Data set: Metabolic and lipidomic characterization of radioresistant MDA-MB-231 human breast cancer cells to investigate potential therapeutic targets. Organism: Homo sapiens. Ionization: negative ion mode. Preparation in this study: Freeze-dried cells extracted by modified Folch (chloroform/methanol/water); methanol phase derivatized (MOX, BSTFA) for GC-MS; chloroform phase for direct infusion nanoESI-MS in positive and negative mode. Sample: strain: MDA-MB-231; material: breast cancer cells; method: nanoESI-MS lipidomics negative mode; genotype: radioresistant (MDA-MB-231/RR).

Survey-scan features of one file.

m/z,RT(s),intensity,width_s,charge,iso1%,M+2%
566.1,87,8.9e3,9,-,-,-
608.9,87,9.1e3,12,-,-,-
585.9,88,9.5e3,6,-,-,-
610.1,88,7.6e3,5,-,-,-
760.6,88,7.9e3,6,-,-,-
587.1,88,1.1e4,2,1,45,-
561.9,88,8.1e3,10,-,-,-
535.1,88,1.3e4,13,-,-,-
565.3,89,1.4e4,1,-,-,-
535.4,89,9.3e3,3,-,-,-
559.0,89,7.7e3,8,-,-,-
563.0,89,2.1e4,8,-,-,-
564.3,89,1.4e4,10,-,-,-
562.1,89,1.4e4,10,-,-,-
785.3,89,7.5e3,2,-,-,-
564.7,90,1.4e4,12,1,59,-
586.0,90,1.0e4,3,-,-,-
760.2,90,9.7e3,15,-,-,-
536.2,90,1.0e4,7,-,-,-
610.9,90,8.1e3,7,-,-,-
587.2,90,8.0e3,1,-,-,-
607.1,90,7.4e3,12,-,-,-
586.9,90,1.2e4,5,-,-,-
562.0,90,8.8e3,6,-,-,-
787.5,90,7.9e3,2,-,-,-
760.1,90,1.0e4,7,-,-,-
786.7,90,9.5e3,2,-,-,-
582.7,90,8.6e3,7,-,-,-
609.2,90,7.6e3,8,-,-,-
537.0,91,1.3e4,7,-,-,-
610.8,91,7.3e3,4,-,-,-
787.5,91,1.1e4,19,-,-,-
807.5,91,8.6e3,9,-,-,-
584.9,91,1.8e4,13,-,-,-
594.2,91,9.4e3,7,-,-,-
786.4,91,1.2e4,9,-,-,-
562.4,91,1.1e4,2,-,-,-
558.6,91,7.6e3,4,-,-,-
885.6,91,1.3e4,12,-,-,-
787.3,92,9.7e3,14,-,-,-
886.6,92,7.4e3,3,-,-,-
611.1,92,7.7e3,12,-,-,-
563.7,92,9.6e3,1,-,-,-
582.5,92,8.1e3,19,-,-,-
747.7,92,8.1e3,1,-,-,-
565.9,93,7.6e3,2,-,-,-
535.0,93,1.2e4,7,-,-,-
786.1,93,1.5e4,14,-,-,-
747.5,93,8.8e3,9,-,-,-
586.7,93,9.1e3,2,-,-,-
787.0,93,1.2e4,26,-,-,-
536.5,93,1.0e4,2,-,-,-
785.3,94,7.7e3,2,-,-,-
563.8,94,1.5e4,3,-,-,-
610.0,94,8.0e3,12,-,-,-
561.1,94,8.5e3,13,-,-,-
808.1,94,7.4e3,11,-,-,-
594.2,94,1.0e4,4,-,-,-
586.0,94,1.0e4,6,-,-,-
788.6,94,1.2e4,1,-,-,-
566.1,95,8.6e3,13,-,-,-
785.3,95,8.6e3,4,-,-,-
586.9,95,9.6e3,5,-,-,-
788.3,95,1.3e4,9,1,60,-
594.1,95,9.4e3,5,-,-,-
609.0,95,7.7e3,1,-,-,-
536.1,95,8.0e3,6,-,-,-
564.1,95,1.3e4,10,-,-,-
586.4,96,8.8e3,5,-,-,-
747.6,96,8.5e3,5,1,66,-
584.1,96,1.1e4,11,-,-,-
562.3,96,1.1e4,1,-,-,-
608.6,96,7.3e3,8,-,-,-
560.9,96,8.3e3,4,-,-,-
885.6,96,1.1e4,2,-,-,-
610.4,96,8.1e3,4,-,-,-
563.0,96,2.3e4,16,-,-,-
537.1,96,1.4e4,8,-,-,-
760.2,96,8.6e3,8,-,-,-
558.8,96,8.0e3,4,-,-,-
565.0,97,1.6e4,9,-,-,-
787.5,97,7.9e3,5,-,-,-
562.5,97,1.4e4,3,-,-,-
585.2,97,1.5e4,2,-,-,-
535.3,97,9.7e3,2,-,-,-
606.9,97,7.9e3,12,-,-,-
584.5,97,1.6e4,9,-,-,-
561.4,97,7.8e3,8,-,-,-
786.4,97,1.4e4,6,-,-,-
566.1,97,8.8e3,9,-,-,-
587.1,97,8.3e3,1,-,-,-
536.2,98,7.7e3,5,-,-,-
562.0,98,9.1e3,4,-,-,-
537.2,98,1.3e4,1,-,-,-
611.1,98,8.2e3,11,-,-,-
558.8,98,7.5e3,4,-,-,-
760.2,98,8.6e3,10,1,73,-
535.1,98,1.1e4,7,-,-,-
807.6,99,8.1e3,15,-,-,-
610.6,99,7.7e3,7,-,-,-
561.0,99,8.3e3,3,-,-,-
587.2,99,8.4e3,4,-,-,-
586.4,99,7.5e3,2,-,-,-
786.1,99,1.4e4,7,-,-,-
594.2,99,1.0e4,6,-,-,-
585.8,99,9.9e3,4,-,-,-
562.0,100,9.8e3,10,-,-,-
564.0,100,1.4e4,9,-,-,-
885.7,100,1.0e4,1,-,-,-
561.2,100,8.6e3,8,-,-,-
582.8,100,8.4e3,10,-,-,-
760.4,100,7.9e3,4,-,-,-
564.7,100,1.2e4,3,-,-,-
534.7,100,9.0e3,2,-,-,-
585.0,100,1.7e4,6,-,-,-
885.5,100,1.1e4,4,-,-,-
535.0,101,1.0e4,4,-,-,-
747.6,101,7.4e3,4,-,-,-
584.5,101,1.6e4,2,-,-,-
608.2,101,7.9e3,7,-,-,-
608.5,101,7.7e3,19,-,-,-
785.4,101,8.8e3,4,-,-,-
559.1,101,8.1e3,6,-,-,-
760.2,101,9.7e3,4,-,-,-
536.2,102,8.5e3,14,-,-,-
565.1,102,1.5e4,6,-,-,-
789.5,102,7.9e3,6,-,-,-
608.9,102,7.7e3,6,-,-,-
785.8,102,1.3e4,1,-,-,-
788.0,102,1.1e4,3,-,-,-
537.1,102,1.4e4,5,-,-,-
564.7,102,1.2e4,2,-,-,-
586.9,102,1.2e4,6,-,-,-
564.2,102,1.4e4,6,-,-,-
594.2,102,9.4e3,3,-,-,-
585.4,103,1.2e4,1,-,-,-
610.5,103,8.5e3,12,-,-,-
585.9,103,9.1e3,6,-,-,-
535.3,103,7.8e3,1,-,-,-
561.0,103,8.4e3,9,-,-,-
563.0,103,1.9e4,1,-,-,-
787.9,103,1.0e4,6,-,-,-
611.2,103,8.5e3,5,-,-,-
594.1,104,9.7e3,5,-,-,-
534.7,104,9.0e3,2,-,-,-
789.4,104,7.8e3,10,1,70,-
558.6,104,7.3e3,6,-,-,-
587.2,104,7.9e3,1,-,-,-
786.2,104,1.3e4,1,-,-,-
535.0,104,1.1e4,5,-,-,-
785.4,104,9.8e3,1,-,-,-
786.9,105,9.2e3,1,-,-,-
584.6,105,1.6e4,3,-,-,-
537.0,105,1.5e4,6,-,-,-
885.6,105,1.2e4,5,1,65,-
586.9,105,1.1e4,7,-,-,-
562.0,105,9.0e3,8,-,-,-
788.4,105,1.5e4,13,1,37,-
585.9,105,1.3e4,10,-,-,-
586.4,105,8.3e3,4,-,-,-
564.5,105,1.3e4,3,-,-,-
785.7,105,1.3e4,4,-,-,-
747.7,105,9.2e3,3,1,65,-
562.4,105,9.5e3,2,-,-,-
535.6,105,7.3e3,3,-,-,-
760.0,105,8.8e3,1,-,-,-
565.0,106,1.4e4,10,-,-,-
610.1,106,8.3e3,13,-,-,-
786.5,106,1.5e4,13,-,-,-
584.1,106,1.0e4,7,-,-,-
807.6,106,8.1e3,11,1,71,-
564.0,106,1.4e4,3,-,-,-
563.7,106,1.0e4,1,-,-,-
594.1,106,9.8e3,13,-,-,-
760.0,106,8.1e3,3,-,-,-
584.5,107,1.5e4,3,-,-,-
534.9,107,9.4e3,2,-,-,-
747.5,107,8.5e3,11,-,-,-
565.2,107,1.3e4,1,-,-,-
566.1,107,9.1e3,11,-,-,-
885.6,107,1.2e4,6,1,43,-
536.4,107,8.5e3,4,-,-,-
807.8,107,8.0e3,4,-,-,-
565.6,108,7.8e3,1,-,-,-
582.9,108,7.9e3,14,-,-,-
584.8,108,1.8e4,10,-,-,-
718.6,108,7.4e3,3,-,-,-
562.1,108,9.1e3,6,-,-,-
586.4,108,1.1e4,15,-,-,-
760.3,108,9.2e3,13,-,-,-
562.6,109,1.4e4,1,-,-,-
535.1,109,1.1e4,8,-,-,-
565.2,109,1.3e4,2,-,-,-
563.9,109,1.2e4,2,-,-,-
787.9,109,9.1e3,1,-,-,-
788.4,109,1.4e4,12,-,-,-
610.8,109,7.7e3,9,-,-,-
586.5,110,8.2e3,5,-,-,-
564.8,110,1.5e4,8,1,41,-
536.1,110,9.1e3,6,-,-,-
